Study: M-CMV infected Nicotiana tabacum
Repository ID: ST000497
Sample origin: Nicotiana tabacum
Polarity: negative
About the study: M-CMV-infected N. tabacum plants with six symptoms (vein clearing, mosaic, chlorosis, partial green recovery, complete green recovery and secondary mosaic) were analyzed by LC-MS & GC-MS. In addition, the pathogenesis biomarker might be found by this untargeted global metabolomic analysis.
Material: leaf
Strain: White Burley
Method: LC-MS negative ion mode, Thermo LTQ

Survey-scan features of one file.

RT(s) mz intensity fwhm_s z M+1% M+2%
359 410.5 2.4e3 5 - - -
359 978.8 2.2e3 4 1 60 -
359 267.3 1.8e3 4 - - -
359 796.9 1.4e3 3 - - -
359 534.8 1.3e3 15 - - -
359 575.4 1.2e3 5 - - -
359 692.5 1.1e3 2 - - -
359 457.0 1.1e3 5 - - -
359 229.0 3.6e3 5 - - -
359 807.5 3.1e3 8 - - -
359 730.9 2.0e3 7 - - -
359 400.0 1.9e3 4 - - -
359 328.4 1.7e3 3 - - -
359 453.6 1.1e3 6 - - -
360 596.4 4.1e3 2 - - -
360 358.3 2.9e3 4 - - -
360 772.7 2.8e3 2 - - -
360 703.6 1.6e3 6 - - -
360 959.6 1.5e3 9 - - -
360 945.7 1.5e3 4 - - -
360 555.7 1.2e3 5 - - -
360 377.4 1.1e3 7 - - -
360 307.4 1.0e3 14 - - -
360 794.7 1.0e3 6 - - -
360 352.3 5.6e3 2 - - -
360 395.7 5.6e3 4 - - -
360 241.3 4.1e3 17 - - -
360 315.0 3.6e3 3 - - -
360 779.7 3.5e3 7 1 76 -
360 280.4 3.3e3 2 - - -
360 498.6 1.9e3 5 - - -
360 316.4 1.5e3 4 - - -
360 485.4 1.4e3 4 - - -
360 799.5 1.2e3 5 - - -
360 903.1 9.6e2 4 - - -
361 655.8 2.3e3 9 - - -
361 527.6 1.7e3 5 - - -
361 707.0 1.6e3 6 - - -
361 535.1 1.6e3 6 - - -
361 989.0 1.3e3 7 - - -
361 728.9 1.1e3 3 - - -
361 750.4 8.3e2 5 - - -
361 395.4 6.3e3 4 - - -
361 563.8 3.1e3 8 - - -
361 751.6 3.1e3 4 - - -
361 700.8 2.0e3 7 - - -
361 926.5 1.5e3 3 - - -
361 705.6 1.3e3 7 - - -
361 585.6 1.3e3 5 - - -
362 666.5 2.3e3 5 - - -
362 408.1 2.3e3 4 - - -
362 658.2 2.1e3 4 - - -
362 853.6 1.8e3 4 - - -
362 249.3 1.8e3 14 - - -
362 391.3 9.4e2 4 - - -
362 604.7 9.2e2 5 - - -
362 946.8 8.9e2 3 - - -
362 501.5 4.8e3 5 1 43 22
362 372.8 3.9e3 3 - - -
362 507.7 3.8e3 10 - - -
362 381.5 3.3e3 6 1 42 -
362 282.4 3.1e3 7 - - -
362 463.8 2.3e3 6 - - -
362 678.7 1.4e3 5 - - -
362 844.2 1.3e3 3 - - -
362 643.7 1.2e3 5 - - -
362 562.7 6.4e3 10 - - -
362 690.3 2.6e3 8 - - -
362 956.0 2.3e3 10 - - -
362 929.5 2.3e3 7 - - -
362 863.5 2.3e3 6 - - -
362 803.1 2.0e3 4 - - -
362 916.7 1.8e3 5 - - -
362 438.6 1.7e3 16 - - -
362 797.6 1.7e3 4 - - -
362 691.7 1.6e3 5 - - -
362 337.5 1.2e3 10 - - -
362 207.3 1.1e3 3 - - -
363 327.3 6.5e3 2 1 34 -
363 860.6 3.7e3 4 - - -
363 817.9 1.5e3 3 - - -
363 885.4 1.5e3 4 - - -
363 388.6 1.2e3 5 - - -
363 546.8 1.0e3 9 - - -
363 938.5 5.6e3 11 - - -
363 707.4 5.1e3 4 1 59 -
363 505.5 5.0e3 6 - - -
363 228.5 3.1e3 2 - - -
363 411.6 3.1e3 4 - - -
363 653.0 2.9e3 5 - - -
363 191.1 1.7e3 46 - - -
363 478.7 1.7e3 9 - - -
363 323.3 1.5e3 4 - - -
363 439.4 1.5e3 10 - - -
363 366.5 1.5e3 6 - - -
363 795.7 1.3e3 2 - - -
363 694.5 1.3e3 3 - - -
363 220.2 1.1e3 3 - - -
363 244.3 1.1e3 7 - - -
364 876.7 5.1e3 10 - - -
364 431.5 4.7e3 2 1 46 -
364 437.5 3.6e3 10 - - -
364 969.6 3.5e3 6 - - -
364 745.1 3.1e3 3 - - -
364 160.3 2.8e3 13 - - -
364 915.7 2.7e3 3 - - -
364 412.8 1.6e3 8 - - -
364 965.1 1.4e3 4 - - -
364 801.9 1.3e3 6 - - -
364 581.2 1.1e3 4 - - -
364 371.4 5.0e3 3 - - -
364 537.4 2.5e3 2 - - -
364 911.5 2.0e3 8 - - -
364 727.1 1.9e3 2 - - -
364 250.3 1.9e3 6 - - -
364 810.7 1.7e3 15 1 80 -
364 917.6 1.5e3 11 - - -
364 547.6 1.4e3 12 - - -
364 494.7 1.4e3 9 - - -
364 278.4 1.3e3 10 - - -
364 365.5 1.3e3 8 - - -
364 441.4 1.3e3 5 - - -
365 967.5 4.1e3 12 1 72 -
365 397.4 2.7e3 4 - - -
365 667.0 2.5e3 3 - - -
365 844.9 2.5e3 5 - - -
365 730.9 2.4e3 4 - - -
365 953.5 2.3e3 5 - - -
365 901.7 1.9e3 15 - - -
365 957.9 1.9e3 15 - - -
365 978.3 1.8e3 5 - - -
365 805.9 1.7e3 4 - - -
365 932.6 1.7e3 10 - - -
365 619.6 1.4e3 7 - - -
365 630.5 1.4e3 4 - - -
365 771.8 1.0e3 4 - - -
365 698.6 4.0e3 7 - - -
365 349.5 2.8e3 4 - - -
365 270.7 1.9e3 2 - - -
365 918.6 1.7e3 5 - - -
365 952.6 1.5e3 7 - - -
365 625.2 1.5e3 14 - - -
365 895.3 1.2e3 2 - - -
366 350.8 4.9e3 2 1 26 -
366 746.7 4.4e3 3 - - -
366 464.5 2.9e3 5 - - -
366 425.6 2.2e3 8 - - -
366 857.5 1.8e3 2 - - -
366 910.5 1.7e3 10 - - -
366 427.5 1.6e3 7 - - -
366 414.3 1.4e3 5 - - -
366 457.1 1.1e3 3 - - -
366 485.4 9.7e2 3 - - -
366 819.8 2.3e3 6 - - -
366 465.5 1.9e3 7 - - -
366 809.7 1.7e3 5 - - -
366 98.2 1.6e3 4 - - -
366 401.0 6.0e3 6 1 40 -
366 415.4 4.6e3 5 - - -
366 843.7 3.3e3 6 - - -
366 353.5 3.2e3 6 - - -
366 424.6 2.6e3 8 - - -
366 653.7 1.8e3 7 - - -
366 859.7 1.8e3 10 - - -
366 541.7 1.4e3 6 - - -
366 154.2 1.2e3 7 - - -
366 259.3 1.0e3 9 - - -
367 777.6 5.1e3 16 - - -
367 664.9 3.4e3 19 - - -
367 352.8 2.5e3 7 - - -
367 364.6 2.2e3 5 - - -
367 757.7 2.1e3 3 - - -
367 463.5 1.7e3 7 - - -
367 739.7 1.2e3 5 - - -
367 896.3 1.1e3 3 - - -
367 807.7 6.5e3 8 1 57 -
367 846.8 5.1e3 11 - - -
367 857.2 4.6e3 3 - - -
367 845.8 3.7e3 9 - - -
367 391.1 2.9e3 3 - - -
367 596.5 2.5e3 10 - - -
367 927.6 2.4e3 5 - - -
367 414.9 2.3e3 3 - - -
367 418.4 2.2e3 5 - - -
367 520.6 2.1e3 16 - - -
367 909.0 2.1e3 4 - - -
367 781.6 1.8e3 14 1 69 -
367 390.4 1.7e3 4 - - -
367 368.7 1.3e3 3 - - -
367 387.0 1.3e3 5 - - -
367 796.7 1.2e3 7 - - -
367 413.4 1.2e3 5 - - -
367 301.3 9.8e2 3 - - -
368 409.5 4.6e3 4 1 29 -
368 367.5 3.2e3 3 - - -
368 844.8 2.7e3 5 - - -
368 779.2 2.7e3 4 - - -
368 724.6 2.6e3 6 - - -
368 400.4 2.5e3 8 - - -
368 733.7 2.5e3 8 - - -
